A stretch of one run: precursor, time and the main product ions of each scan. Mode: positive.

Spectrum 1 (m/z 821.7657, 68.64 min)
<peaks>
120.9034 | 0.28
130.8547 | 0.23
154.0756 | 0.26
184.0729 | 0.86
521.9114 | 0.30
530.2750 | 0.29
785.6987 | 1.00
</peaks>

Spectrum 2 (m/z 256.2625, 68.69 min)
<peaks>
102.8638 | 0.15
128.0363 | 0.06
138.0862 | 0.06
184.1929 | 0.08
186.2363 | 0.04
192.2060 | 0.14
196.2377 | 0.17
198.2329 | 0.21
202.1890 | 0.20
220.1758 | 0.14
227.1987 | 0.17
238.2635 | 1.00
239.1313 | 0.73
247.8626 | 0.24
</peaks>

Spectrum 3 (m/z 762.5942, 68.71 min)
<peaks>
183.9868 | 1.00
185.0537 | 0.07
186.0033 | 0.03
577.6355 | 0.04
621.6246 | 0.03
719.5856 | 0.03
743.8149 | 0.04
744.6935 | 0.04
745.5463 | 0.04
</peaks>

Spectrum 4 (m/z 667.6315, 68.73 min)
<peaks>
283.2733 | 0.04
311.3874 | 0.11
312.3093 | 0.06
361.2284 | 0.05
371.2643 | 0.04
383.1450 | 0.04
409.4844 | 0.05
607.5181 | 0.03
608.6295 | 0.04
611.1987 | 0.07
622.5098 | 0.17
629.3858 | 0.04
631.6271 | 0.09
632.6335 | 0.10
647.3326 | 0.03
649.6017 | 0.34
650.6171 | 0.10
667.6285 | 1.00
</peaks>

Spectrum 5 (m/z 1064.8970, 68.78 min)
<peaks>
413.8543 | 0.21
437.4489 | 0.16
564.0588 | 0.16
582.0470 | 0.16
602.1793 | 0.33
609.4429 | 0.22
805.8014 | 0.22
852.0045 | 0.17
920.9940 | 0.16
977.3440 | 0.31
1002.2528 | 0.23
1005.3439 | 0.23
1006.1625 | 0.15
1021.9470 | 0.18
1026.8352 | 0.19
1046.3025 | 0.26
1046.9677 | 1.00
1048.0887 | 0.19
</peaks>

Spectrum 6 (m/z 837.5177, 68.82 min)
<peaks>
340.0740 | 0.10
341.1673 | 0.03
446.5059 | 0.44
463.4919 | 0.27
464.4879 | 1.00
653.7150 | 0.06
761.6814 | 0.02
791.6803 | 0.05
821.3878 | 0.30
</peaks>

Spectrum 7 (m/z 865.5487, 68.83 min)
<peaks>
371.0279 | 0.24
387.3550 | 0.31
421.2540 | 0.40
453.5553 | 0.49
480.2369 | 0.32
521.5862 | 0.24
617.9960 | 0.23
665.6362 | 0.16
670.7122 | 0.23
736.7733 | 0.25
793.9667 | 0.29
805.6119 | 0.63
810.0056 | 0.17
818.6710 | 0.17
823.3954 | 0.26
846.4117 | 0.43
848.0415 | 1.00
</peaks>

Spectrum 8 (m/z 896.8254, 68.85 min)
<peaks>
541.2902 | 0.15
601.6146 | 0.22
641.6304 | 0.27
643.5162 | 0.15
686.1932 | 0.18
711.6589 | 0.57
713.6138 | 0.37
798.7374 | 0.25
808.7788 | 0.41
809.6035 | 0.24
811.6998 | 0.20
837.0594 | 0.24
837.7106 | 0.48
838.6648 | 0.31
860.1283 | 0.15
878.0884 | 0.47
879.0782 | 1.00
880.0295 | 0.45
</peaks>

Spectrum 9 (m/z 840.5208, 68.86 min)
<peaks>
320.0132 | 0.07
342.7206 | 0.08
446.5215 | 0.37
448.1929 | 0.14
453.3967 | 0.08
463.4900 | 0.07
464.5565 | 0.63
465.4424 | 0.10
466.5118 | 0.23
596.4244 | 0.09
633.7618 | 0.14
655.6559 | 1.00
781.6427 | 0.08
782.5878 | 0.20
793.8783 | 0.09
810.9469 | 0.09
822.9032 | 0.12
823.5648 | 0.30
</peaks>

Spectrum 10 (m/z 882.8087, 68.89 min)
<peaks>
184.0727 | 0.46
243.8703 | 0.28
278.9395 | 0.52
312.3181 | 0.28
346.2927 | 0.28
347.9505 | 0.33
369.1947 | 0.27
387.7424 | 0.32
396.1373 | 0.32
527.8153 | 0.28
593.8820 | 0.29
597.4030 | 0.30
654.0536 | 0.28
711.6174 | 0.30
711.6994 | 0.27
727.1458 | 0.29
741.4292 | 0.46
795.4832 | 1.00
</peaks>

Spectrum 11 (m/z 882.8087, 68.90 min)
<peaks>
345.2332 | 0.11
493.5995 | 0.08
515.4659 | 0.10
541.7951 | 0.13
600.4534 | 0.24
654.5196 | 0.11
668.7742 | 0.08
720.5424 | 0.17
782.5535 | 0.08
792.7711 | 0.10
795.5999 | 1.00
797.5107 | 0.19
798.6951 | 0.12
822.9441 | 0.14
823.8539 | 0.15
824.5399 | 0.10
825.5714 | 0.25
864.6897 | 0.69
</peaks>

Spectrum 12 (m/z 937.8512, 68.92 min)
<peaks>
368.2810 | 0.01
609.3615 | 0.02
755.4818 | 0.02
841.3684 | 0.02
848.1517 | 0.02
849.6311 | 0.02
857.4707 | 0.02
862.9022 | 0.01
878.6558 | 0.02
880.2421 | 0.02
891.9873 | 0.02
894.2389 | 0.02
901.8187 | 0.03
909.7821 | 0.05
919.0699 | 0.03
919.9604 | 0.10
921.1063 | 0.03
937.8431 | 1.00
</peaks>

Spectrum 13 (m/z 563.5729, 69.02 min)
<peaks>
471.5319 | 0.04
473.5360 | 0.03
489.5317 | 0.26
509.5470 | 1.00
</peaks>

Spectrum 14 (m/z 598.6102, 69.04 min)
<peaks>
163.9306 | 0.41
200.2577 | 0.71
264.1850 | 0.12
265.3171 | 0.14
311.3621 | 0.42
313.2461 | 1.00
343.4161 | 0.79
399.4708 | 0.37
514.3151 | 0.15
562.2171 | 0.62
563.1912 | 0.49
</peaks>

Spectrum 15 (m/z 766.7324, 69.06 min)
<peaks>
311.2113 | 0.15
325.3373 | 0.22
339.3590 | 0.10
353.2767 | 0.11
451.5072 | 0.13
465.4382 | 0.13
467.5550 | 0.20
479.4968 | 0.20
493.5025 | 0.45
495.4491 | 1.00
507.5066 | 0.16
521.5398 | 0.52
523.5115 | 0.53
549.5500 | 0.25
625.5583 | 0.56
723.4279 | 0.11
748.8517 | 0.17
749.7142 | 0.67
</peaks>

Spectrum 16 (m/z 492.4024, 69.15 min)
<peaks>
165.1642 | 0.06
195.8612 | 0.10
270.7418 | 0.10
320.2459 | 0.18
348.3543 | 0.16
404.0193 | 0.06
415.3248 | 0.07
425.5155 | 0.31
439.4844 | 1.00
449.3294 | 0.29
474.4427 | 0.74
478.7162 | 0.17
</peaks>

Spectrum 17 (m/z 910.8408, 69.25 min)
<peaks>
115.0761 | 0.38
139.9860 | 0.26
143.1048 | 0.26
169.8636 | 0.22
185.1546 | 0.33
199.1243 | 0.24
199.1694 | 0.38
213.9607 | 0.24
283.0197 | 0.80
322.6754 | 0.25
340.7668 | 0.23
451.4499 | 0.38
467.1638 | 0.25
479.4802 | 1.00
493.5009 | 0.37
754.8401 | 0.28
816.0398 | 0.29
850.8630 | 0.43
</peaks>

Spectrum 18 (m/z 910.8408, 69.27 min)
<peaks>
291.2254 | 0.24
341.3727 | 0.20
507.5775 | 0.26
535.6802 | 0.22
603.7821 | 0.38
607.6459 | 0.14
650.6234 | 1.00
773.0474 | 0.17
776.8551 | 0.16
823.6334 | 0.27
833.8867 | 0.18
847.7301 | 0.27
849.3429 | 0.40
850.4531 | 0.51
864.7004 | 0.21
881.1987 | 0.24
891.9282 | 0.31
893.0723 | 0.98
</peaks>

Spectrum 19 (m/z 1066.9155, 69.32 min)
<peaks>
428.3787 | 0.12
642.6653 | 0.13
688.6228 | 0.12
735.0409 | 0.13
794.8528 | 0.12
925.8977 | 0.17
979.5564 | 0.21
982.6962 | 0.19
1003.8940 | 0.32
1005.2496 | 0.55
1006.3438 | 0.17
1007.1172 | 0.21
1007.7892 | 0.38
1023.0250 | 0.16
1024.0747 | 0.12
1031.1670 | 0.18
1049.0205 | 1.00
1049.7213 | 0.43
</peaks>

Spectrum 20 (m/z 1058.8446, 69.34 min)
<peaks>
264.2251 | 0.36
613.6077 | 0.47
651.5870 | 1.00
729.5289 | 0.60
730.5208 | 0.60
802.5891 | 0.58
806.5883 | 0.61
820.6565 | 0.67
875.7737 | 0.55
971.1559 | 0.44
999.1266 | 0.92
1000.0140 | 0.66
1000.6785 | 0.58
1013.4124 | 0.29
1017.1262 | 0.37
1028.9640 | 0.39
1039.7375 | 0.31
1041.0161 | 0.74
</peaks>

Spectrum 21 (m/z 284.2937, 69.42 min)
<peaks>
102.1258 | 0.04
111.1349 | 0.06
116.0843 | 0.02
125.1104 | 0.02
126.0944 | 0.03
129.1189 | 0.05
130.1076 | 0.03
137.0385 | 0.03
163.1411 | 0.03
164.1675 | 0.04
199.9548 | 0.02
226.2344 | 0.03
227.2457 | 0.03
228.2294 | 0.03
248.2296 | 0.27
266.2624 | 1.00
267.2267 | 0.03
269.0324 | 0.03
</peaks>

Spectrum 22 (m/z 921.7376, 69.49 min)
<peaks>
311.3095 | 0.07
451.5305 | 0.11
452.5367 | 0.07
479.5799 | 0.05
480.4732 | 0.11
494.5706 | 0.08
521.5533 | 0.05
522.5678 | 0.07
575.4838 | 0.63
576.5105 | 1.00
577.3840 | 0.07
599.6229 | 0.06
621.5846 | 0.11
622.5915 | 0.10
649.6100 | 0.05
650.6165 | 0.17
904.7745 | 0.74
905.5479 | 0.10
</peaks>

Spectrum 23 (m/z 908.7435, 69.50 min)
<peaks>
283.1782 | 0.64
430.1342 | 0.23
541.4079 | 0.11
569.0495 | 0.10
590.3229 | 0.23
611.6154 | 0.23
623.5834 | 0.09
628.4492 | 0.14
647.5469 | 0.10
648.7021 | 0.10
776.2697 | 0.21
782.4983 | 0.12
796.9622 | 0.16
849.6178 | 0.13
852.5280 | 0.39
875.9304 | 0.10
877.0159 | 0.17
890.7249 | 1.00
</peaks>

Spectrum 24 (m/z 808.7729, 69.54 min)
<peaks>
124.9993 | 0.02
146.9813 | 0.05
184.0729 | 1.00
185.0770 | 0.05
186.0771 | 0.02
197.0803 | 0.05
264.2681 | 0.10
603.5320 | 0.02
625.5063 | 0.03
</peaks>

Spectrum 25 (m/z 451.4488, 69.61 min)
<peaks>
149.1287 | 0.02
181.2325 | 0.02
265.1897 | 0.02
359.3755 | 0.04
377.3699 | 0.13
379.2925 | 0.09
397.3765 | 1.00
398.4299 | 0.02
433.4109 | 0.03
</peaks>

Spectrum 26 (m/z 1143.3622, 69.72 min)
<peaks>
248.9278 | 0.16
250.2354 | 0.14
281.0635 | 0.43
282.1621 | 0.38
283.3009 | 0.18
295.0714 | 0.68
296.0935 | 0.24
297.0280 | 0.35
369.0891 | 1.00
370.1590 | 0.28
371.1306 | 0.35
703.7999 | 0.15
891.6765 | 0.25
1084.1136 | 0.16
1086.3451 | 0.31
1087.1541 | 0.22
1088.9194 | 0.23
1126.2490 | 0.33
</peaks>

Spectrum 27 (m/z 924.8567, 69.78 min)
<peaks>
597.4952 | 0.14
598.6044 | 0.04
599.5857 | 0.05
621.5118 | 1.00
622.5880 | 0.29
643.5308 | 0.02
645.5300 | 0.11
646.5671 | 0.06
669.5135 | 0.42
670.5239 | 0.18
907.8875 | 0.03
908.9142 | 0.02
</peaks>

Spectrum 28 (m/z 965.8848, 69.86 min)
<peaks>
292.2843 | 0.15
443.2898 | 0.14
467.4827 | 0.16
549.7292 | 0.14
637.7819 | 0.21
657.6908 | 0.14
658.7114 | 0.17
661.8848 | 0.15
877.5736 | 0.31
878.3369 | 0.60
927.8296 | 0.14
928.9556 | 0.19
929.9226 | 0.26
937.8014 | 0.15
944.9601 | 0.14
947.1548 | 0.61
947.9907 | 1.00
948.9148 | 0.14
</peaks>

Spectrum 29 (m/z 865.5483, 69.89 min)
<peaks>
340.0095 | 0.06
389.4758 | 0.03
473.4317 | 0.47
491.4755 | 1.00
492.0903 | 0.02
847.7787 | 0.05
848.5560 | 0.11
</peaks>

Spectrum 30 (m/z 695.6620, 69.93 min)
<peaks>
311.3501 | 0.29
412.3116 | 0.12
437.6959 | 0.14
443.1310 | 0.11
474.4679 | 0.14
551.6730 | 0.23
572.4557 | 0.15
597.5110 | 0.36
634.8432 | 0.15
637.6291 | 0.15
639.3367 | 0.16
650.6429 | 0.56
651.6681 | 0.19
677.0938 | 0.12
677.7508 | 0.99
678.6022 | 1.00
679.4507 | 0.44
686.8948 | 0.12
</peaks>

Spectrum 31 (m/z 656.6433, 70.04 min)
<peaks>
213.1562 | 0.23
214.1788 | 0.19
241.0981 | 0.28
242.1811 | 0.33
383.3856 | 0.20
424.5169 | 0.13
439.4891 | 0.27
451.4892 | 0.20
452.5241 | 0.94
453.5236 | 1.00
466.5014 | 0.59
467.4893 | 0.84
479.4880 | 0.18
480.5478 | 0.38
481.5594 | 0.65
485.1626 | 0.13
638.7886 | 0.77
639.6641 | 0.86
</peaks>

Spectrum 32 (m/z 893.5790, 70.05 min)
<peaks>
269.1723 | 0.13
353.3745 | 0.12
422.2981 | 0.12
613.7151 | 0.13
805.2823 | 0.18
808.6029 | 0.21
820.9502 | 0.11
821.6638 | 0.12
830.0592 | 0.12
833.7849 | 0.19
849.8110 | 0.13
850.7125 | 0.11
854.9609 | 0.42
857.0266 | 0.22
857.9277 | 0.18
874.8933 | 0.32
875.9685 | 1.00
877.2791 | 0.11
</peaks>

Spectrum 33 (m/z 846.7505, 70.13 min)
<peaks>
468.1724 | 0.02
550.4354 | 0.02
593.2779 | 0.08
594.2735 | 0.08
595.4017 | 0.09
603.6398 | 0.03
633.5710 | 0.03
634.4062 | 0.06
635.4130 | 0.03
650.2870 | 0.03
651.2966 | 0.03
663.3326 | 0.02
718.0426 | 0.03
800.3484 | 0.04
810.7081 | 0.03
814.8156 | 0.02
817.3160 | 0.02
846.7430 | 1.00
</peaks>

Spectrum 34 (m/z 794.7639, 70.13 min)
<peaks>
94.8841 | 0.06
106.8620 | 0.06
180.9173 | 0.06
184.0730 | 0.11
226.8760 | 0.06
252.2671 | 0.07
264.2677 | 1.00
282.2764 | 0.09
313.2715 | 0.06
368.2809 | 0.06
399.9802 | 0.06
475.5797 | 0.06
521.4588 | 0.07
523.4686 | 0.08
549.4867 | 0.07
551.8582 | 0.06
635.4629 | 0.06
684.3856 | 0.06
</peaks>

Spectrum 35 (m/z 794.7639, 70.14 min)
<peaks>
264.2973 | 0.35
265.2046 | 0.03
266.2493 | 0.04
351.2656 | 0.02
409.4030 | 0.03
444.3245 | 0.06
472.3564 | 0.03
570.4226 | 0.04
613.2028 | 0.03
614.6021 | 0.76
615.3663 | 0.08
616.7213 | 0.06
619.3784 | 0.04
632.7070 | 0.28
661.3571 | 0.03
736.6204 | 0.04
776.5707 | 0.05
794.7554 | 1.00
</peaks>

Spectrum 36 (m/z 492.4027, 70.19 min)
<peaks>
209.1417 | 0.16
335.3249 | 0.48
352.1979 | 0.99
374.4260 | 0.76
384.4304 | 1.00
390.2643 | 0.34
404.1752 | 0.90
432.4076 | 0.38
439.5079 | 0.38
447.9989 | 0.32
450.1047 | 0.23
451.0440 | 0.43
457.7049 | 0.26
474.5189 | 0.86
</peaks>

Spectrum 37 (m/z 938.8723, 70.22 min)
<peaks>
98.0816 | 0.17
108.9189 | 0.20
111.1332 | 0.16
157.1214 | 0.25
168.1967 | 0.16
204.9120 | 0.19
241.2151 | 0.30
257.1775 | 0.23
281.7875 | 0.20
283.2634 | 0.20
410.4960 | 0.18
426.8104 | 0.21
507.5130 | 1.00
509.2273 | 0.17
598.0115 | 0.21
794.6893 | 0.18
827.8569 | 0.18
922.8815 | 0.17
</peaks>

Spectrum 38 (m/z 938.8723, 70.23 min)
<peaks>
360.1620 | 0.02
451.3365 | 0.02
466.3358 | 0.02
556.6351 | 0.02
630.5316 | 0.02
635.6213 | 0.02
655.4591 | 0.02
673.3696 | 0.03
683.5994 | 0.02
684.9088 | 0.04
732.5564 | 0.02
847.3663 | 0.03
862.7089 | 0.02
892.8115 | 0.04
920.3878 | 0.10
921.1890 | 0.10
921.9558 | 0.03
938.8831 | 1.00
</peaks>

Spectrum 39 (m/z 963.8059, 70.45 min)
<peaks>
291.2658 | 0.33
347.2888 | 0.20
423.4605 | 0.24
474.7691 | 0.17
515.3015 | 0.24
655.6646 | 1.00
707.3992 | 0.28
741.7090 | 0.19
857.7213 | 0.26
870.1714 | 0.16
903.8916 | 0.15
905.8047 | 0.17
918.0466 | 0.17
922.4763 | 0.21
928.0623 | 0.42
944.9915 | 0.20
945.9017 | 0.88
954.4717 | 0.26
</peaks>

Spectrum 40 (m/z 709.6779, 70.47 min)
<peaks>
519.1837 | 0.02
532.7048 | 0.02
560.9434 | 0.03
565.5613 | 0.03
608.4391 | 0.06
611.6987 | 0.03
616.6520 | 0.03
649.5399 | 0.03
652.2747 | 0.04
663.4181 | 0.04
664.4917 | 1.00
665.5317 | 0.13
674.4504 | 0.02
691.7771 | 0.13
692.6885 | 0.13
701.1483 | 0.02
</peaks>

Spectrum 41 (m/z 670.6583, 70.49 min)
<peaks>
227.1768 | 0.14
228.2243 | 0.22
242.2696 | 0.13
255.2828 | 0.30
256.1444 | 0.44
257.2768 | 0.14
283.3018 | 0.22
424.3902 | 0.16
425.4607 | 0.28
438.5060 | 0.17
439.4676 | 0.12
452.4756 | 0.79
453.5152 | 1.00
466.4558 | 0.26
481.5394 | 0.84
573.5640 | 0.15
652.5018 | 0.29
653.6580 | 0.43
</peaks>

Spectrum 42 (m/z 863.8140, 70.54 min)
<peaks>
441.5136 | 0.42
443.2022 | 0.23
459.2793 | 0.33
506.8784 | 0.37
551.6047 | 1.00
557.5870 | 0.31
609.6875 | 0.30
612.1122 | 0.49
663.6949 | 0.38
686.6908 | 0.38
695.8022 | 0.37
707.9536 | 0.36
765.7733 | 0.26
774.9058 | 0.40
776.7482 | 0.68
803.7571 | 0.48
812.2668 | 0.34
840.7056 | 0.50
</peaks>

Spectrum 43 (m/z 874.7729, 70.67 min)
<peaks>
270.0744 | 0.02
287.2747 | 0.05
288.2596 | 0.07
289.1194 | 0.02
551.4946 | 0.32
552.5244 | 0.93
553.5292 | 0.94
575.4954 | 0.27
577.5536 | 0.03
599.6299 | 0.04
600.5566 | 0.21
601.5212 | 0.38
603.5287 | 0.22
689.6863 | 0.02
744.8204 | 0.02
839.7644 | 0.06
857.7312 | 1.00
874.7820 | 0.21
</peaks>

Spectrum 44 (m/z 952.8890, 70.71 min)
<peaks>
625.5614 | 0.02
627.6743 | 0.05
645.5065 | 0.03
649.5393 | 1.00
650.5229 | 0.02
669.5873 | 0.47
671.5305 | 0.02
892.4496 | 0.02
907.8180 | 0.02
934.0995 | 0.03
935.0323 | 0.08
935.9310 | 0.05
</peaks>

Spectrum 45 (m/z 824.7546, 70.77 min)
<peaks>
523.4666 | 0.14
524.6017 | 0.38
525.5444 | 0.28
539.7537 | 0.03
549.5311 | 0.23
550.4969 | 0.72
551.4907 | 1.00
552.5758 | 0.85
553.5164 | 0.79
564.3876 | 0.02
577.5865 | 0.05
578.7258 | 0.18
579.5100 | 0.20
644.8063 | 0.03
678.7152 | 0.02
789.8403 | 0.04
806.9539 | 0.05
807.6866 | 0.27
</peaks>

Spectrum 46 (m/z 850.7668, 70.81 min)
<peaks>
381.3353 | 0.02
409.4978 | 0.01
465.4892 | 0.02
549.5598 | 0.02
550.5035 | 0.08
551.5524 | 0.10
552.5743 | 0.09
553.5291 | 0.06
575.5150 | 0.05
576.5420 | 0.18
577.5011 | 0.20
578.6094 | 0.07
579.6216 | 0.05
580.9377 | 0.01
605.6119 | 0.01
815.7982 | 0.01
833.7091 | 0.05
850.7692 | 1.00
</peaks>

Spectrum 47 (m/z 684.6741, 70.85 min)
<peaks>
269.2773 | 0.36
270.2300 | 0.36
297.3406 | 0.44
298.2070 | 0.53
340.8064 | 0.23
341.9583 | 0.24
423.4041 | 0.21
424.3901 | 0.45
425.3907 | 0.68
429.0650 | 0.69
430.0612 | 1.00
438.4955 | 0.32
439.4943 | 0.32
452.4926 | 0.60
453.4896 | 0.66
666.4988 | 0.33
667.5649 | 0.37
668.7244 | 0.27
</peaks>

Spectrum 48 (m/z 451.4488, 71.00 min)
<peaks>
195.0720 | 0.02
237.1407 | 0.02
359.4332 | 0.05
361.4086 | 0.04
377.3318 | 0.13
379.3967 | 0.05
397.4001 | 1.00
433.3613 | 0.03
</peaks>

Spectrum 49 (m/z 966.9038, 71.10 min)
<peaks>
415.2330 | 0.18
469.3982 | 0.21
497.5796 | 0.27
535.6639 | 0.23
552.7660 | 0.24
581.4761 | 0.16
660.5792 | 0.17
683.4998 | 0.39
710.5177 | 0.37
777.7715 | 0.18
784.8948 | 0.21
854.8986 | 0.20
879.3147 | 0.42
905.3153 | 0.31
907.0668 | 0.32
909.9812 | 0.22
948.1282 | 1.00
949.0183 | 0.82
</peaks>

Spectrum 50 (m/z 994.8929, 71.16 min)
<peaks>
423.4338 | 0.46
451.5143 | 0.69
479.5662 | 0.32
535.6381 | 0.33
581.4227 | 1.00
609.6568 | 0.33
665.5717 | 0.30
735.7305 | 0.36
791.8055 | 0.44
805.7836 | 0.34
819.8672 | 0.48
833.8105 | 0.54
847.9113 | 0.52
931.9231 | 0.59
934.9863 | 0.33
975.9525 | 0.28
976.9464 | 0.81
977.9574 | 0.27
</peaks>

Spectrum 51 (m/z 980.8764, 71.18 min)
<peaks>
451.3938 | 0.12
493.4216 | 0.09
511.2746 | 0.10
623.6194 | 0.08
649.5555 | 0.54
651.5258 | 0.09
653.5652 | 0.15
655.7310 | 0.10
671.6740 | 0.21
677.5814 | 0.40
697.5991 | 1.00
699.7070 | 0.25
735.6483 | 0.17
904.2153 | 0.10
961.9769 | 0.62
962.8744 | 0.81
963.9551 | 0.33
964.9666 | 0.12
</peaks>

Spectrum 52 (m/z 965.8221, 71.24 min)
<peaks>
291.2277 | 0.11
311.2800 | 0.74
312.2845 | 0.24
751.1790 | 0.09
867.7440 | 0.10
877.8226 | 0.11
893.9659 | 0.10
905.5958 | 0.20
906.3667 | 0.09
907.3094 | 0.09
907.9469 | 0.10
909.8372 | 0.41
910.5770 | 0.10
922.8691 | 0.14
930.4355 | 0.11
947.0839 | 0.56
948.1421 | 1.00
948.9711 | 0.35
</peaks>

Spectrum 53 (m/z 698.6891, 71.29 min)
<peaks>
283.3495 | 0.32
284.2581 | 0.34
311.3622 | 0.39
313.2561 | 0.24
340.2561 | 0.21
382.3908 | 0.39
397.3158 | 0.17
411.4895 | 0.14
423.4689 | 0.14
424.4702 | 0.37
425.5220 | 0.40
436.5304 | 0.15
479.7170 | 0.18
600.6628 | 0.28
601.7158 | 0.60
639.5275 | 0.21
681.4875 | 1.00
682.5840 | 0.60
</peaks>

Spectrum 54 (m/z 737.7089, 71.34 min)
<peaks>
109.0114 | 0.04
112.8459 | 0.03
119.1259 | 0.05
142.0116 | 0.03
169.0975 | 0.03
181.0835 | 0.05
184.0730 | 1.00
185.0768 | 0.35
186.0776 | 0.27
245.0891 | 0.04
262.2854 | 0.03
275.8223 | 0.04
312.7663 | 0.04
401.9478 | 0.03
440.0870 | 0.04
543.3785 | 0.04
589.2759 | 0.04
607.5242 | 0.04
</peaks>

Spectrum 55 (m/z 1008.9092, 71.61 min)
<peaks>
423.3176 | 0.30
451.4621 | 0.45
479.4727 | 1.00
507.5120 | 0.27
553.5240 | 0.26
567.4242 | 0.87
595.4688 | 0.69
623.5515 | 0.38
777.6824 | 0.26
791.9039 | 0.37
819.8538 | 0.46
833.8988 | 0.30
847.8322 | 0.30
861.8003 | 0.29
875.9124 | 0.37
991.1129 | 0.75
991.9700 | 0.39
992.8824 | 0.31
</peaks>

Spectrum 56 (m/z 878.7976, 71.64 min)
<peaks>
423.3516 | 0.03
521.5848 | 0.03
551.6022 | 0.04
552.5273 | 0.10
553.6055 | 0.07
575.6102 | 0.03
576.5076 | 0.11
577.5395 | 0.37
578.5675 | 0.83
579.5494 | 1.00
580.5316 | 0.19
581.6593 | 0.20
603.6420 | 0.10
604.5483 | 0.38
605.5490 | 0.43
606.6497 | 0.05
607.7161 | 0.09
861.8108 | 0.40
</peaks>

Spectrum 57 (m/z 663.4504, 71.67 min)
<peaks>
383.1393 | 0.10
439.2021 | 0.47
495.2641 | 1.00
551.3270 | 0.15
</peaks>

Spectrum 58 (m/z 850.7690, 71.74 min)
<peaks>
549.5654 | 0.16
551.4802 | 0.81
577.5157 | 1.00
578.2423 | 0.04
579.6425 | 0.33
605.7031 | 0.03
715.7251 | 0.10
717.6615 | 0.02
832.6744 | 0.04
833.8201 | 0.17
</peaks>

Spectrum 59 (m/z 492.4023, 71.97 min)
<peaks>
139.0062 | 0.10
160.9767 | 0.07
183.0432 | 0.14
204.1645 | 0.08
333.2010 | 0.07
340.0573 | 0.08
351.1080 | 0.09
357.3691 | 0.06
360.2785 | 0.09
364.8434 | 0.07
380.1855 | 0.16
386.1235 | 0.06
404.4468 | 0.16
432.3428 | 0.19
438.5329 | 0.10
450.5158 | 0.15
464.5281 | 0.08
474.3206 | 1.00
</peaks>

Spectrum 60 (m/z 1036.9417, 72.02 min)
<peaks>
423.5166 | 0.48
451.5278 | 1.00
479.5845 | 0.55
623.5838 | 0.97
651.5708 | 0.97
679.6912 | 0.58
735.7942 | 0.45
749.7292 | 0.51
763.6843 | 0.43
777.8251 | 0.40
791.7272 | 0.39
805.8484 | 0.54
819.7820 | 0.42
833.8573 | 0.54
847.8364 | 0.97
861.7802 | 0.53
875.8342 | 0.43
1018.5583 | 0.43
</peaks>

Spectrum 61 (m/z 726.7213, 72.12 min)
<peaks>
283.2447 | 0.30
284.2594 | 0.28
311.2511 | 0.51
312.2448 | 0.66
313.2892 | 0.30
339.2875 | 0.32
340.2602 | 0.45
341.2589 | 0.29
424.4253 | 0.58
425.4195 | 0.45
451.4163 | 0.36
452.4633 | 1.00
453.4521 | 0.98
466.5197 | 0.25
467.4728 | 0.22
480.4575 | 0.59
481.5025 | 0.60
726.7142 | 0.26
</peaks>

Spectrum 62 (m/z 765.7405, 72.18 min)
<peaks>
206.9617 | 0.03
233.1569 | 0.03
353.3808 | 0.03
523.4871 | 0.08
579.4165 | 0.03
586.8385 | 0.05
623.8002 | 0.08
624.6049 | 0.26
641.6836 | 0.04
691.5577 | 0.07
692.5833 | 0.06
693.7710 | 0.04
729.6942 | 0.03
740.8878 | 0.06
743.9530 | 0.04
747.5265 | 0.22
763.1522 | 0.06
765.7330 | 1.00
</peaks>

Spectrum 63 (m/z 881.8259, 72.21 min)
<peaks>
551.5717 | 0.02
552.5144 | 0.06
553.6151 | 0.10
554.6412 | 0.05
577.5020 | 0.06
578.5687 | 0.33
579.5797 | 0.79
580.5713 | 1.00
581.5771 | 0.75
582.5811 | 0.50
605.6584 | 0.05
606.6284 | 0.20
607.6086 | 0.50
608.6031 | 0.44
863.9010 | 0.04
864.8417 | 0.21
</peaks>

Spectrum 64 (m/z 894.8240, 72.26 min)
<peaks>
424.4403 | 0.12
493.3085 | 0.12
495.4685 | 0.17
550.2739 | 0.12
566.5154 | 0.18
593.6893 | 0.16
607.3733 | 0.12
705.7135 | 0.13
795.6543 | 0.17
810.7341 | 0.37
812.7213 | 0.20
832.5939 | 0.23
835.6437 | 0.44
851.0210 | 0.15
852.3541 | 0.20
877.0791 | 0.37
877.7443 | 1.00
879.0112 | 0.18
</peaks>

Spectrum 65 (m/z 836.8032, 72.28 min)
<peaks>
183.9396 | 0.05
189.0787 | 0.02
197.1542 | 0.02
665.8615 | 0.04
678.9319 | 0.03
695.3870 | 0.03
778.8721 | 0.02
787.5411 | 0.02
791.9579 | 0.02
795.4596 | 0.03
801.0540 | 0.03
804.8940 | 0.04
812.0176 | 0.03
817.2368 | 0.04
818.7783 | 0.08
820.1102 | 0.11
820.8309 | 0.04
836.7952 | 1.00
</peaks>

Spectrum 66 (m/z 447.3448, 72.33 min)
<peaks>
99.1244 | 0.12
141.0390 | 0.74
148.8871 | 0.06
289.0482 | 1.00
307.1115 | 0.25
429.4495 | 0.04
</peaks>

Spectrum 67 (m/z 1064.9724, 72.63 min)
<peaks>
486.5459 | 0.13
557.5605 | 0.07
623.6434 | 0.13
751.5814 | 0.07
782.8961 | 0.07
828.7264 | 0.12
867.7870 | 0.18
909.2161 | 0.07
964.7881 | 0.10
1003.6096 | 0.08
1005.1307 | 0.16
1019.2367 | 0.13
1020.2321 | 0.12
1021.2487 | 0.09
1023.0458 | 0.09
1029.8767 | 0.14
1042.8885 | 0.18
1047.1334 | 1.00
</peaks>

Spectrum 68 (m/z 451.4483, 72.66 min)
<peaks>
139.0198 | 0.05
153.0891 | 0.05
167.2039 | 0.05
265.2478 | 0.04
307.2171 | 0.06
339.3622 | 0.04
361.3950 | 0.10
363.2987 | 0.06
364.7661 | 0.05
377.4211 | 0.21
391.2753 | 0.09
392.3729 | 0.07
393.3772 | 0.06
397.4485 | 1.00
398.4859 | 0.06
405.3870 | 0.06
433.3739 | 0.63
434.3521 | 0.28
</peaks>

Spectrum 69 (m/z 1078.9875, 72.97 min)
<peaks>
320.2960 | 0.18
550.4572 | 0.15
603.5226 | 0.19
609.6611 | 0.11
679.8586 | 0.21
724.5170 | 0.11
773.6155 | 0.18
808.7655 | 0.38
908.0491 | 0.11
985.2806 | 0.19
994.2870 | 0.34
1033.8665 | 0.14
1035.1052 | 0.30
1036.2509 | 0.13
1049.1204 | 0.16
1061.2793 | 1.00
1062.1600 | 0.37
1064.2565 | 0.19
</peaks>

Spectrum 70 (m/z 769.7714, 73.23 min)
<peaks>
97.0812 | 0.20
109.1094 | 0.18
198.8515 | 0.19
246.2475 | 0.20
279.1277 | 0.21
291.0573 | 0.18
399.9947 | 1.00
596.3663 | 0.19
630.8644 | 0.18
</peaks>

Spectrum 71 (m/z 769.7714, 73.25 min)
<peaks>
354.2982 | 0.08
371.2890 | 0.08
410.2969 | 0.06
463.4477 | 0.07
509.8988 | 0.09
510.5078 | 0.08
551.2876 | 0.07
619.5453 | 0.06
627.7802 | 0.09
628.6271 | 1.00
629.5566 | 0.17
637.4117 | 0.05
647.5590 | 0.06
653.5309 | 0.05
709.5675 | 0.15
727.4993 | 0.12
751.8486 | 0.33
752.9706 | 0.06
</peaks>

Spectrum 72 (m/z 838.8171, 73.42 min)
<peaks>
106.8630 | 0.06
136.9346 | 0.06
184.0728 | 1.00
186.7747 | 0.07
197.9834 | 0.06
222.9506 | 0.06
279.7458 | 0.06
338.7834 | 0.06
401.8700 | 0.05
443.8337 | 0.06
500.7203 | 0.07
524.0694 | 0.06
612.3560 | 0.06
624.9052 | 0.06
669.8077 | 0.07
773.5356 | 0.10
795.3799 | 0.07
</peaks>

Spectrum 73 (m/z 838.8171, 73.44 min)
<peaks>
184.0321 | 0.62
208.0153 | 0.08
362.3314 | 0.09
474.4830 | 0.12
622.3690 | 0.09
633.3322 | 0.11
653.6710 | 0.10
658.8224 | 0.10
697.3212 | 0.09
752.7408 | 0.17
764.8618 | 0.10
778.7587 | 0.45
779.6375 | 0.25
791.5892 | 0.37
794.9562 | 0.10
801.1204 | 0.19
820.7972 | 1.00
821.9879 | 0.34
</peaks>

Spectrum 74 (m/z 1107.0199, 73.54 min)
<peaks>
739.3588 | 0.08
787.0676 | 0.10
792.6469 | 0.07
815.2246 | 0.05
926.8162 | 0.07
975.2333 | 0.07
977.1952 | 0.07
1047.7324 | 0.08
1048.4281 | 0.07
1050.2882 | 0.07
1060.2377 | 0.05
1064.0585 | 0.11
1066.2336 | 0.14
1069.3708 | 0.13
1073.9924 | 0.08
1078.4565 | 0.16
1089.2657 | 1.00
1090.6262 | 0.17
</peaks>

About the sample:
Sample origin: Mus musculus
Instrument: LTQ Orbitrap Velos
Study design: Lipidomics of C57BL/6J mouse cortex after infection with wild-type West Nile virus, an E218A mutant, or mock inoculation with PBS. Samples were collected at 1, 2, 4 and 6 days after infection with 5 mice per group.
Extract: MPLEx chloroform/methanol, lipid phase
Strain: C57BL/6J
Treatment: wild-type West Nile virus
Time: 4 days
Method: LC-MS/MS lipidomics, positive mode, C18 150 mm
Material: brain cortex
Title: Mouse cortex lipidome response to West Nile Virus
